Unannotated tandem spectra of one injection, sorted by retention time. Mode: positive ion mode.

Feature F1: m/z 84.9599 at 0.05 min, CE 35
51.4938 : 83.4; 53.1650 : 78.0; 60.4026 : 100.0; 71.5163 : 87.9; 72.7797 : 88.2; 73.7951 : 82.7

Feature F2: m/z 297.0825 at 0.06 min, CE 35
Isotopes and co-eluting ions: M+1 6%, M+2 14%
61.9614 : 7.6; 73.0473 : 57.7; 91.0577 : 31.7; 149.1790 : 7.6; 225.0441 : 16.9; 265.0210 : 16.5; 266.9999 : 63.9; 279.2328 : 8.6; 281.0524 : 69.7; 283.0317 : 100.0

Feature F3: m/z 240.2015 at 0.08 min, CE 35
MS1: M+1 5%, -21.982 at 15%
91.0577 : 88.0; 114.9887 : 76.6; 144.8140 : 81.9; 151.1744 : 100.0

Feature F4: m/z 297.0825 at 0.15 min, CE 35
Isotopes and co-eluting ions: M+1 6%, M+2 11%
50.9501 : 9.3; 73.0473 : 77.6; 91.0578 : 33.2; 167.0203 : 9.3; 225.0443 : 33.4; 248.9905 : 12.6; 265.0206 : 21.5; 267.0005 : 97.5; 281.0524 : 92.9; 283.0315 : 100.0

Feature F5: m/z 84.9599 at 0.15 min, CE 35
50.4694 : 86.4; 54.1302 : 74.8; 57.9928 : 76.8; 62.5700 : 68.9; 66.4324 : 75.2; 67.0547 : 100.0; 67.5873 : 71.3; 72.1857 : 76.6

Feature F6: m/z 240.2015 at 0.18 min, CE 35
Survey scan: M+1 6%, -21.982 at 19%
80.0316 : 83.2; 131.8913 : 75.4; 151.1047 : 73.8; 190.2263 : 100.0; 240.2027 : 99.6

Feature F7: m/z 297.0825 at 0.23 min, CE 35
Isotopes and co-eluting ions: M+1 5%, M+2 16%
60.0654 : 9.4; 73.0471 : 37.8; 91.0577 : 42.1; 186.1643 : 9.1; 225.0441 : 28.4; 265.0209 : 16.8; 267.0004 : 91.9; 279.2356 : 9.9; 281.0527 : 73.5; 283.0317 : 100.0

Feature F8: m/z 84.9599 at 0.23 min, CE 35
56.9651 : 100.0; 67.0545 : 76.2; 67.0846 : 69.0; 77.9931 : 73.8; 84.9598 : 95.5

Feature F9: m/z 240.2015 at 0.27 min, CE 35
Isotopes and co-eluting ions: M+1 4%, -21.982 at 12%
76.8955 : 79.2; 95.8925 : 77.3; 107.8484 : 87.1; 179.8721 : 95.0; 211.8008 : 95.1; 219.9004 : 100.0

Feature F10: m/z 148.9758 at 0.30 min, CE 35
56.9652 : 24.7; 60.9868 : 4.2; 65.0390 : 3.8; 78.9974 : 12.6; 84.9602 : 100.0; 93.0131 : 3.8; 97.0081 : 30.1; 106.9925 : 5.2; 111.0237 : 15.2; 125.0030 : 7.9

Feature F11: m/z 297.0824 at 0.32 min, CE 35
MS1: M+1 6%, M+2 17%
73.0472 : 69.3; 91.0576 : 38.7; 147.1819 : 8.6; 189.2324 : 9.6; 203.8668 : 9.5; 211.7854 : 9.9; 225.0437 : 28.4; 267.0002 : 100.0; 281.0521 : 66.3; 283.0315 : 81.2

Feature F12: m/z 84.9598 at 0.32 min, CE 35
56.9652 : 97.9; 67.0547 : 100.0; 77.0909 : 73.3

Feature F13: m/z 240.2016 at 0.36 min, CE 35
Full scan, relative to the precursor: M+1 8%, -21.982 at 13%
72.0604 : 100.0; 114.8762 : 89.1; 177.0799 : 95.4; 198.1735 : 94.7

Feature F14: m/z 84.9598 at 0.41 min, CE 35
56.9651 : 100.0; 63.8898 : 97.2; 67.0545 : 92.8

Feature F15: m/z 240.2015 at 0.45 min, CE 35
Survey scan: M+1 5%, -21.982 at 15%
51.8155 : 75.0; 57.3495 : 64.7; 62.7799 : 79.2; 74.2611 : 78.1; 78.6538 : 67.7; 152.0591 : 74.6; 152.1054 : 70.1; 154.7250 : 73.0; 177.7747 : 67.5; 240.2026 : 100.0

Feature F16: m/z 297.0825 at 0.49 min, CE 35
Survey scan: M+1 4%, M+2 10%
63.9105 : 8.6; 67.0546 : 11.1; 73.0473 : 73.8; 91.0578 : 24.8; 225.0441 : 31.2; 227.8029 : 8.8; 267.0000 : 100.0; 281.0525 : 71.9; 283.0317 : 98.7

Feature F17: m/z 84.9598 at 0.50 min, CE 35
56.9651 : 100.0; 63.9136 : 33.6; 66.9421 : 32.8; 82.0177 : 36.9

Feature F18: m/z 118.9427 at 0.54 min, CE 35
58.9981 : 3.5; 63.0079 : 2.9; 68.9826 : 48.9; 73.0139 : 2.2; 77.0086 : 2.6; 86.9933 : 98.8; 91.0246 : 6.1; 91.0548 : 7.2; 101.0088 : 3.8; 105.0039 : 100.0

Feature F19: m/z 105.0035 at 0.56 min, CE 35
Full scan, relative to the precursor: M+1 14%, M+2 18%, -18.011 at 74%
68.9826 : 34.6; 86.9933 : 75.9; 91.0578 : 1.2; 105.0039 : 100.0

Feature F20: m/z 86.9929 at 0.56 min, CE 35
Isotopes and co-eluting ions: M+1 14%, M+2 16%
66.9627 : 44.7; 69.0703 : 100.0

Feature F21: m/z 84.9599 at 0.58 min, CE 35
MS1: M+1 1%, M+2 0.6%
56.9652 : 100.0; 62.2695 : 10.3; 84.9600 : 36.0

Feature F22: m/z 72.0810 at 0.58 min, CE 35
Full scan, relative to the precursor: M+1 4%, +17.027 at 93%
52.3817 : 1.5; 72.0813 : 100.0

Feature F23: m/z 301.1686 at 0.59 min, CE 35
72.0812 : 100.0; 96.9221 : 79.4; 114.8419 : 16.3; 117.9431 : 20.8; 164.9308 : 57.5; 176.1026 : 23.3; 186.9124 : 71.4

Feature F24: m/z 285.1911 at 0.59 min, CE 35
57.0702 : 10.1; 80.9484 : 100.0; 90.9772 : 35.4; 139.8391 : 6.4; 187.9194 : 7.0; 245.9607 : 7.1

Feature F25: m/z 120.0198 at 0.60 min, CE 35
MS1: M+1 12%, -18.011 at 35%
101.1010 : 55.8; 101.9712 : 71.9; 105.0038 : 100.0; 108.0018 : 53.7

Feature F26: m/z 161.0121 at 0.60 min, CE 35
72.0811 : 66.4; 87.0445 : 95.5; 90.9771 : 85.3; 92.9812 : 100.0

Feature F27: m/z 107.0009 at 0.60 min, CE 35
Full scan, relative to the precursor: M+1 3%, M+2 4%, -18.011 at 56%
59.4236 : 82.4; 64.9259 : 81.7; 79.0546 : 100.0; 80.3567 : 78.7

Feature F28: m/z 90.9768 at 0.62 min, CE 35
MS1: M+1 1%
56.9435 : 5.9; 62.9822 : 100.0; 73.0844 : 9.3; 90.9770 : 14.1

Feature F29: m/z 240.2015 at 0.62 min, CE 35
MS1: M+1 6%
88.1026 : 11.1; 112.8963 : 95.7; 114.8937 : 100.0; 125.0266 : 10.5; 180.9046 : 27.1; 199.8925 : 11.5; 206.0233 : 12.8; 235.9283 : 11.6; 240.2027 : 82.7

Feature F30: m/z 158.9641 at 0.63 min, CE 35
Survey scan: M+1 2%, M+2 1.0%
62.9822 : 1.4; 90.9773 : 100.0

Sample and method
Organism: Vibrio cholerae
MS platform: Thermo Fusion Orbitrap
Strain: N16961 background
Genotype: wild type
Method: rp pos
Material: bacterial cells
Sample: sample source: Bacterial origin
Study: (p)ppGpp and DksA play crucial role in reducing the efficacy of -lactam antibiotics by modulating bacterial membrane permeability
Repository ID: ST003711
